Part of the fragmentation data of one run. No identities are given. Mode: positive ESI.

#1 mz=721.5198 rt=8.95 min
mz,intensity
133.0845,1
158.9729,1
171.0624,1
184.0771,1
226.9531,1
294.9406,1
718.5289,1
719.4088,1
719.5139,3
721.5196,100

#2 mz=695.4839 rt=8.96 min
mz,intensity
569.3395,1
691.5140,1
692.5146,4
693.4016,1
693.4738,2
695.4838,100

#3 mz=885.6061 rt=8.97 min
mz,intensity
226.9561,1
255.2299,1
270.9814,1
305.9803,1
410.8615,1
614.6146,1
881.6334,1
882.6396,1
883.5853,3
885.6064,100

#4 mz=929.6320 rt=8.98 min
mz,intensity
184.0803,4
184.8909,2
216.9119,2
226.9387,3
226.9566,2
803.5598,2
811.6208,2
859.5493,3
927.6047,8
929.6307,100

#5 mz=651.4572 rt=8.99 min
mz,intensity
155.0766,1
184.8889,1
403.2419,1
525.3149,1
647.4651,1
648.3800,1
648.4915,8
649.3556,1
649.4703,5
651.4581,100

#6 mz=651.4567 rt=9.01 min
mz,intensity
242.1664,1
403.2338,1
525.2941,1
525.3219,1
526.3189,1
565.3548,1
647.4678,1
648.4868,8
649.4449,5
651.4575,100

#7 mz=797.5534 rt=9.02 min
mz,intensity
184.0303,1
184.0752,5
319.2080,1
727.4710,1
728.4202,1
728.4742,1
793.5759,1
794.5881,1
795.5437,6
797.5516,100

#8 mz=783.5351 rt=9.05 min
mz,intensity
184.0762,50
779.5583,7
780.5602,6
781.5239,100
783.5365,95

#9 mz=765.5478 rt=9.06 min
mz,intensity
158.9698,2
184.0737,15
185.0779,3
186.0814,2
521.3458,2
761.5605,5
762.5615,8
763.3824,2
763.5396,4
765.5453,100

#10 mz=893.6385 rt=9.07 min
mz,intensity
216.9295,2
722.5371,1
727.4332,1
727.4777,2
728.4532,1
889.6270,2
890.6318,3
891.5187,2
891.6168,3
893.6375,100

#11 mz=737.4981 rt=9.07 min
mz,intensity
226.9470,2
270.9782,2
417.2574,1
733.5488,1
733.6053,2
734.5059,2
734.5462,3
735.2440,2
735.5353,18
737.4980,100

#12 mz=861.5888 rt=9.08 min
mz,intensity
149.0593,3
158.9607,2
226.9582,2
284.8045,2
320.8737,2
727.4351,3
858.4656,2
858.5746,2
859.5416,17
861.5884,100

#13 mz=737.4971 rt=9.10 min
mz,intensity
184.0682,1
215.0710,1
226.9551,1
248.0640,1
278.0738,1
733.5408,1
734.5207,2
735.3529,1
735.5262,18
737.4932,100

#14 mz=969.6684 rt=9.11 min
mz,intensity
216.9210,3
307.2685,5
964.6811,2
965.6784,7
966.6286,4
966.6960,7
967.5903,2
967.6442,2
967.6852,3
969.6655,100

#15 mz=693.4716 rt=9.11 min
mz,intensity
215.0681,1
226.9557,2
292.0913,1
567.3434,2
639.4183,1
690.4710,2
690.5257,2
691.1431,4
691.5104,25
693.4714,100

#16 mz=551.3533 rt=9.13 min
mz,intensity
127.0396,1
188.0649,1
199.0907,1
287.1501,1
425.2130,1
465.2380,1
549.3235,1
549.3549,1
551.3538,100

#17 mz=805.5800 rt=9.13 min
mz,intensity
158.9667,1
184.0752,3
216.9234,1
255.2375,1
625.5001,1
801.5402,1
801.5790,1
802.5428,1
803.5512,3
805.5817,100

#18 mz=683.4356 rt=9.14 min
mz,intensity
199.0946,1
331.1683,1
352.7996,1
679.5012,2
680.4329,1
680.4955,4
681.4366,2
681.4855,2
683.4344,100

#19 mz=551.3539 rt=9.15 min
mz,intensity
171.0666,1
199.0937,1
287.1556,1
288.1487,1
298.3393,1
425.2159,1
465.2516,1
549.3312,1
549.4432,2
551.3531,100

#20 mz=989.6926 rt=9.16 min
mz,intensity
269.2476,1
307.2629,2
308.2680,1
985.6901,2
986.6193,1
986.6793,1
987.5898,1
987.6880,2
989.6927,100

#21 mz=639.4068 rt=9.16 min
mz,intensity
553.2833,1
569.4099,1
636.4404,2
636.4772,2
637.4031,2
637.4447,1
637.5193,2
639.4073,100

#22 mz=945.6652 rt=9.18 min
mz,intensity
269.2408,1
307.2636,1
308.2649,1
941.6571,1
942.6674,1
943.6585,1
945.6653,100

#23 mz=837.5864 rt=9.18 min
mz,intensity
175.0994,1
184.0724,1
307.2709,1
331.2637,1
772.4838,1
833.5916,3
834.5857,1
835.6006,2
837.5843,100

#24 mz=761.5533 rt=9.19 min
mz,intensity
184.0747,6
255.2329,2
256.2415,1
757.5049,1
758.4578,1
758.4999,1
758.5489,2
759.4702,1
759.5529,4
761.5515,100

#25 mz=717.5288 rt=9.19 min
mz,intensity
497.2756,1
714.4740,1
714.5386,1
715.5320,2
717.5276,100

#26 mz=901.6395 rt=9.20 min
mz,intensity
269.2470,1
307.2606,1
308.2690,1
897.6370,1
898.6422,1
899.6194,1
901.6392,100

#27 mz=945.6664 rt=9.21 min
mz,intensity
269.2174,1
269.2441,3
270.2490,1
307.2589,2
308.2768,1
751.5102,1
941.6382,2
942.6663,2
943.6693,2
945.6635,100

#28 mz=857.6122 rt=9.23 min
mz,intensity
269.2474,1
308.2663,1
853.6100,1
854.6152,1
855.2126,1
855.5908,1
857.6116,100

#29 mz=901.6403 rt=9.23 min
mz,intensity
269.2478,2
307.2659,1
308.2612,1
897.5677,1
897.6374,1
898.6136,1
899.6426,2
901.6375,100

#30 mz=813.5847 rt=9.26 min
mz,intensity
184.0745,1
269.2462,1
809.5795,1
810.5742,2
811.5791,1
813.5839,100

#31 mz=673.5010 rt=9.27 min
mz,intensity
547.3607,1
587.3918,1
605.4480,1
630.3707,1
670.4310,1
670.5038,1
671.4016,1
671.4636,2
671.5077,2
673.4990,100

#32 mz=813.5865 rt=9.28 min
mz,intensity
184.0744,1
269.2482,1
809.5693,1
810.5848,1
811.5851,1
813.5865,100

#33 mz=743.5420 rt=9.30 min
mz,intensity
200.9573,1
226.9559,2
270.9728,1
307.2656,1
683.4306,1
739.5036,2
740.5042,3
741.3156,1
741.4852,10
743.5415,100

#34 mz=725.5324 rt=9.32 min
mz,intensity
269.2438,1
721.5261,1
722.5262,3
723.5090,2
725.5325,100

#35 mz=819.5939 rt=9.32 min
mz,intensity
184.0727,2
226.9527,2
683.4291,2
815.5026,10
815.5932,8
816.4319,2
816.5179,8
816.5809,6
817.5736,6
819.5939,100

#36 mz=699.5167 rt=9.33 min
mz,intensity
158.9661,2
226.9526,1
307.2654,2
560.5056,6
561.4985,3
562.4993,1
573.3876,1
696.4744,1
697.4572,12
699.5161,100

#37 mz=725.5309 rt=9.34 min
mz,intensity
560.4996,1
722.5335,1
723.5240,1
725.5309,100

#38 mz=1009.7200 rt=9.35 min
mz,intensity
158.9689,1
226.9532,1
283.2672,3
284.2616,1
560.4901,1
1005.7056,1
1006.2266,1
1006.7021,1
1007.7128,2
1009.7167,100

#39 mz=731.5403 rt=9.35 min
mz,intensity
226.9513,1
560.4977,3
561.4938,3
727.4727,7
727.5317,8
728.3310,1
728.4631,16
728.5399,10
729.4680,8
731.5396,100

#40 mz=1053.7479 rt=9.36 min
mz,intensity
158.9669,2
216.9225,4
226.9572,4
283.2574,6
284.2642,2
560.5070,2
1050.7278,2
1051.6813,3
1051.7354,3
1053.7445,100

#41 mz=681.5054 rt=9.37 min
mz,intensity
555.3677,1
677.5048,1
678.4990,3
679.4901,2
681.5044,100

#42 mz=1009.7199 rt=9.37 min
mz,intensity
226.9509,1
283.2608,2
284.2633,1
1005.7170,1
1005.7835,1
1007.6230,1
1007.7073,2
1009.7194,100

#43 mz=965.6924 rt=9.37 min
mz,intensity
226.9560,1
283.2606,2
284.2719,1
961.7249,1
962.6542,1
963.6674,2
965.6921,100

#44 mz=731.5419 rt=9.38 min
mz,intensity
226.9547,1
560.5106,2
639.0848,1
727.4532,5
727.5409,2
728.4706,14
728.5475,5
729.2813,1
729.4716,7
731.5433,100

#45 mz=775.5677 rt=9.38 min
mz,intensity
200.9577,1
226.9516,1
639.4180,1
771.4941,5
771.5722,4
772.4936,14
773.4422,3
773.4984,6
773.5374,6
775.5687,100

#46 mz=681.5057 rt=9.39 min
mz,intensity
555.3640,1
556.3624,1
678.4958,2
679.4955,1
681.5045,100

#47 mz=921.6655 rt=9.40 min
mz,intensity
283.2630,1
284.2677,1
917.6496,1
918.6750,1
919.5843,1
919.6483,2
921.6644,100

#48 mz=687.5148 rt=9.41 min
mz,intensity
561.3754,1
683.4340,2
683.5225,1
684.3250,2
684.4369,18
684.5148,4
685.4409,11
687.5157,100

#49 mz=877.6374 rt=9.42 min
mz,intensity
283.2647,1
875.6198,2
877.6373,100

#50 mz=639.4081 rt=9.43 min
mz,intensity
637.4776,77
639.4067,100

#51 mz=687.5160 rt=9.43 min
mz,intensity
683.3801,1
683.4316,3
684.4368,19
684.5130,2
685.4370,10
687.5147,100

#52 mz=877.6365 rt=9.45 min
mz,intensity
283.2633,1
284.2644,1
875.6192,1
877.6373,100

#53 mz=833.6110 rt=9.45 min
mz,intensity
283.2608,1
284.2654,1
831.5030,1
831.6005,2
833.6097,100

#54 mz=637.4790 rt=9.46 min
mz,intensity
226.9545,1
269.2433,1
511.3386,1
569.3495,1
633.4567,1
634.3834,1
634.4734,5
635.4860,2
635.9090,1
637.4760,100

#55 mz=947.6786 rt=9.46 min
mz,intensity
146.9842,1
309.2812,2
310.2816,2
810.5859,1
877.6444,5
878.6351,3
879.6356,1
943.6538,1
945.6761,4
947.6785,100

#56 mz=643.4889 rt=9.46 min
mz,intensity
135.0052,1
179.1072,1
517.3497,2
639.3970,3
640.2975,3
640.4129,24
641.4101,13
641.4681,4
643.4893,100

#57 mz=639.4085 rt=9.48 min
mz,intensity
637.3055,2
637.3779,3
637.4775,33
639.4055,100

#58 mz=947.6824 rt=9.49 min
mz,intensity
309.2621,2
310.2740,1
810.5927,2
815.5193,1
877.6444,6
878.6373,2
944.6537,1
945.5579,1
945.6661,4
947.6778,100

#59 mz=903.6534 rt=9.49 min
mz,intensity
216.9282,1
226.9549,2
283.2652,1
309.2714,1
311.2837,1
833.6205,3
834.6099,2
835.6118,1
901.6407,5
903.6537,100

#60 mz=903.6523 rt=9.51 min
mz,intensity
226.9518,1
309.2791,1
310.2781,1
430.9198,1
833.5322,1
833.6176,3
834.6202,2
835.6203,1
901.6372,5
903.6544,100

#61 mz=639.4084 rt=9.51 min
mz,intensity
553.2941,1
637.2978,1
637.4798,20
639.4061,100

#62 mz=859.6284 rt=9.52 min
mz,intensity
283.2673,1
309.2819,1
310.2725,1
727.4537,1
789.5249,1
789.5887,2
790.5617,1
857.6039,7
859.6264,100

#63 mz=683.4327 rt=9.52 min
mz,intensity
681.5055,47
683.4333,100

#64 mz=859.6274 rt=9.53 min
mz,intensity
226.9516,1
309.2785,1
310.2743,1
789.5729,2
790.5896,1
791.6136,1
857.6135,4
859.6273,100

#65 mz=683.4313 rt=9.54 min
mz,intensity
681.3380,2
681.5041,36
683.4320,100

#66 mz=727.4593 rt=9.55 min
mz,intensity
226.9584,2
283.2663,5
685.4453,2
725.5322,53
727.4600,100

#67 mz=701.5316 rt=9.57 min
mz,intensity
226.9538,1
698.4636,1
699.4178,1
699.5180,3
701.5297,100

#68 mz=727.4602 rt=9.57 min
mz,intensity
226.9497,3
283.2629,3
685.4401,3
725.5330,56
727.4586,100

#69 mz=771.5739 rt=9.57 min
mz,intensity
226.9514,2
283.2697,1
310.2787,1
419.2667,1
445.2951,1
769.3823,1
769.5598,14
771.5734,100

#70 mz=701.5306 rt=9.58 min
mz,intensity
575.3896,1
699.5083,1
701.5302,100

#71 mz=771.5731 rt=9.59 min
mz,intensity
158.9700,1
226.9539,1
769.5587,7
771.5721,100

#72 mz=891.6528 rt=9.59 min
mz,intensity
216.9263,2
226.9554,3
283.2573,1
379.9089,1
727.4699,1
834.6038,1
887.6431,1
889.5635,1
889.6334,4
891.6528,100

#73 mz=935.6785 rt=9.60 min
mz,intensity
158.9627,3
226.9554,5
297.2808,3
931.6385,2
931.6879,2
932.2336,2
932.6199,2
933.6048,2
933.6823,5
935.6843,100

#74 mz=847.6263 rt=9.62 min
mz,intensity
226.9576,1
283.2593,1
683.4161,1
779.5505,1
843.6146,2
844.6259,1
845.5641,3
845.6212,4
845.7249,1
847.6243,100

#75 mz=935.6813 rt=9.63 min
mz,intensity
216.9255,3
226.9540,5
362.9245,3
931.1996,3
931.2557,3
932.2465,4
932.7344,3
933.1957,5
933.7126,5
935.6787,100

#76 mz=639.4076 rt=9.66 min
mz,intensity
158.9682,1
171.0586,1
200.9451,1
283.2637,1
284.2565,1
311.3058,1
637.3758,1
637.4297,1
637.4799,4
639.4043,100

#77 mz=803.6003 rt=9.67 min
mz,intensity
158.9667,2
184.0780,1
226.9534,3
283.2569,1
295.9427,1
396.8875,1
799.5887,1
800.5996,1
801.5778,4
803.5997,100

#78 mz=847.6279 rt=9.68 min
mz,intensity
158.9781,1
216.9035,1
226.9211,1
226.9492,1
297.2744,1
298.2805,1
658.0153,1
845.5207,2
845.6143,4
847.6260,100

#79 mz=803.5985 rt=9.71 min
mz,intensity
158.9678,2
184.0687,1
226.9089,1
226.9543,4
799.5648,1
801.4883,1
801.5950,3
803.6022,100

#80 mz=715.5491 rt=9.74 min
mz,intensity
158.9682,1
216.9304,1
243.1094,1
713.4150,2
713.5253,3
715.5486,100

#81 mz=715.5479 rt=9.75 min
mz,intensity
142.9396,1
226.9516,1
394.9046,1
459.3115,1
713.3438,1
713.3880,1
713.4561,1
713.5419,3
713.6085,1
715.5478,100

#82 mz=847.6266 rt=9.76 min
mz,intensity
181.0975,3
185.1091,4
216.9217,3
226.9497,4
298.2834,2
843.6567,3
844.5992,3
845.6025,5
845.6522,4
847.6288,100

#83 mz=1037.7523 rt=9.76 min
mz,intensity
226.9522,7
311.2995,6
375.2499,100
376.2473,17
1037.7518,83

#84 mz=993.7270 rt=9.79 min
mz,intensity
226.9519,3
311.2930,1
312.2954,3
331.2238,2
685.4523,3
686.3854,1
686.4416,2
991.6030,1
991.6772,2
993.7257,100

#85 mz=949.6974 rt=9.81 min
mz,intensity
216.9224,3
226.9525,1
311.2939,2
685.4031,1
685.4492,1
945.6594,1
947.5486,1
947.6206,2
947.6968,3
949.6970,100

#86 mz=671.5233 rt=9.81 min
mz,intensity
135.0067,1
158.9717,1
216.9268,1
226.9476,1
270.9924,1
531.3477,2
585.3926,1
669.4215,4
669.5024,2
671.5221,100

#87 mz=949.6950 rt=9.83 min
mz,intensity
216.9220,1
311.2938,2
312.2998,1
685.4373,1
815.5134,1
945.7112,1
947.6071,1
947.6827,2
949.6954,100

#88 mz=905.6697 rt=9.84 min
mz,intensity
226.9531,2
311.2946,2
312.2981,1
362.9242,1
430.9002,1
771.4946,1
902.6873,1
903.5833,4
903.6565,4
905.6694,100

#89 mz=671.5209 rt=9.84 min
mz,intensity
209.0733,1
270.9712,1
295.2234,1
321.2372,1
531.3566,1
545.4315,2
669.4159,2
669.4629,1
669.5224,3
671.5200,100

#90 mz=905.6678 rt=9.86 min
mz,intensity
226.9519,1
311.2929,1
312.2969,1
903.5578,1
903.6572,2
905.6674,100

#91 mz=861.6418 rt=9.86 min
mz,intensity
198.1312,2
226.9520,1
311.2908,1
312.2953,1
727.4408,1
728.4659,1
859.4006,1
859.5483,5
859.6233,7
861.6413,100

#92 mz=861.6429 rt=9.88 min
mz,intensity
198.1296,1
226.9549,1
311.2942,1
312.2966,1
859.5410,3
859.6268,3
861.6426,100

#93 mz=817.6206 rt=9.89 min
mz,intensity
135.0079,1
153.1374,1
226.9488,2
683.4451,2
684.4382,1
685.3589,1
685.4266,4
815.3676,1
815.5175,15
817.6165,100

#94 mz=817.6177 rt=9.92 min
mz,intensity
683.4307,1
685.4144,1
815.3848,1
815.5186,6
815.5976,4
817.6167,100

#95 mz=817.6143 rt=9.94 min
mz,intensity
815.5137,4
815.6089,2
817.6159,100

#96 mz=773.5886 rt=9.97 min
mz,intensity
226.9550,2
639.3999,1
771.4899,10
771.5746,2
773.5887,100

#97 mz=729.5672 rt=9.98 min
mz,intensity
685.3279,5
685.4323,48
686.4393,34
687.4412,8
727.4601,100
727.5430,23
729.5661,100

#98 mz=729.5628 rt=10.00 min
mz,intensity
685.3075,2
685.4323,16
686.4386,13
687.4439,4
727.4601,36
727.5480,4
729.5618,100

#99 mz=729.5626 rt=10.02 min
mz,intensity
685.3290,1
685.4332,7
686.4415,5
687.4379,1
727.4614,16
727.5449,2
729.5623,100

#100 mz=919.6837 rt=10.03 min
mz,intensity
158.9669,7
226.9444,13
243.9396,4
312.2937,4
352.8927,3
848.6304,5
849.6152,4
917.5941,6
917.6703,20
919.6885,100

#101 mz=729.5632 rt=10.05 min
mz,intensity
685.4352,4
686.4411,3
687.4398,1
727.4600,11
729.5632,100

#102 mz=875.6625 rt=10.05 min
mz,intensity
146.9862,3
226.9521,5
294.9463,3
627.5220,3
810.6069,4
873.5315,4
873.5629,4
873.6459,10
873.7314,4
875.6561,100

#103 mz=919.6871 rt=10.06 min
mz,intensity
158.9602,5
200.9517,8
216.9202,5
226.9536,26
243.9432,9
848.6473,5
916.7185,5
917.6159,8
917.6783,11
919.6833,100

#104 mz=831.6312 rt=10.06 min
mz,intensity
216.9267,9
226.9510,24
315.0548,4
352.8955,5
771.4586,4
827.6586,5
829.5225,12
829.5590,14
829.6239,14
831.6318,100

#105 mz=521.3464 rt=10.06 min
mz,intensity
134.9969,6
158.9714,12
162.0574,14
184.9832,6
216.9266,14
301.1020,6
320.2632,6
381.1822,7
463.1617,6
521.3432,100

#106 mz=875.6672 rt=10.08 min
mz,intensity
146.9827,7
226.9580,4
270.9841,4
362.9117,4
751.5248,4
810.6231,6
871.6978,4
872.6629,6
873.6438,15
875.6645,100

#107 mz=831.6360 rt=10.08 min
mz,intensity
216.9276,2
226.9524,10
270.9854,2
294.9251,3
352.8922,2
827.6615,3
828.6167,3
829.5366,8
829.6188,11
831.6281,100

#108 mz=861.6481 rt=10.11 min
mz,intensity
135.0030,5
200.9547,3
226.9494,13
294.9428,4
362.9159,4
727.4678,7
857.6184,4
859.5467,34
859.6667,7
861.6484,100

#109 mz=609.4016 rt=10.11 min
mz,intensity
134.0225,8
135.0031,23
158.9742,8
176.0710,6
200.9532,20
236.8711,6
255.1299,6
607.4240,13
607.6890,6
609.4006,100

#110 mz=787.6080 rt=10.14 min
mz,intensity
124.9996,3
158.9723,3
184.0759,36
185.0853,3
226.9538,4
243.9403,7
312.0441,4
785.5166,10
785.6031,11
787.6052,100

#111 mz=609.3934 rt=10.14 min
mz,intensity
135.0046,33
148.0288,6
200.9539,24
204.9850,14
226.9471,7
270.9626,11
287.1709,6
338.8479,6
607.3530,9
609.3958,100

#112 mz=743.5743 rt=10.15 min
mz,intensity
135.0052,5
200.9531,11
216.9271,5
226.9567,7
269.9753,5
270.9738,8
281.1434,5
741.4888,33
741.5728,19
743.5721,100

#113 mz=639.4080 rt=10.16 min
mz,intensity
200.9549,1
216.9274,1
226.9538,1
227.1224,1
271.1570,1
312.3002,1
515.3820,1
553.3065,1
637.3982,1
639.4062,100

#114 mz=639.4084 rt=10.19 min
mz,intensity
188.0659,1
226.9535,1
311.2984,1
312.2830,1
515.3757,1
553.3085,1
637.3686,1
637.4045,1
637.5439,1
639.4084,100

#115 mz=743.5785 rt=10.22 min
mz,intensity
135.0017,2
216.9222,2
226.9499,4
270.9780,5
336.9095,4
463.3088,2
741.3787,3
741.4783,15
741.5477,4
743.5803,100

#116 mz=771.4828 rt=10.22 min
mz,intensity
135.0028,3
158.9277,2
158.9651,4
226.9539,30
227.9622,3
294.9231,4
362.9198,4
639.4085,4
769.6216,3
771.4883,100

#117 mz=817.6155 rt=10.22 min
mz,intensity
216.9243,5
226.9552,6
270.9840,7
683.4285,9
813.5806,4
813.6213,3
815.4017,8
815.5173,74
815.6484,5
817.6183,100

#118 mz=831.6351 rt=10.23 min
mz,intensity
216.9090,7
216.9343,8
225.0494,4
226.9543,17
355.0623,4
488.8820,5
829.4797,10
829.5291,19
829.6584,7
831.6293,100

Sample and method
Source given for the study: animalia
MS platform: maXis
Preparation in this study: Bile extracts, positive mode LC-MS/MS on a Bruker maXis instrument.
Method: positive mode LC-MS/MS, maXis
Material: bile
Project: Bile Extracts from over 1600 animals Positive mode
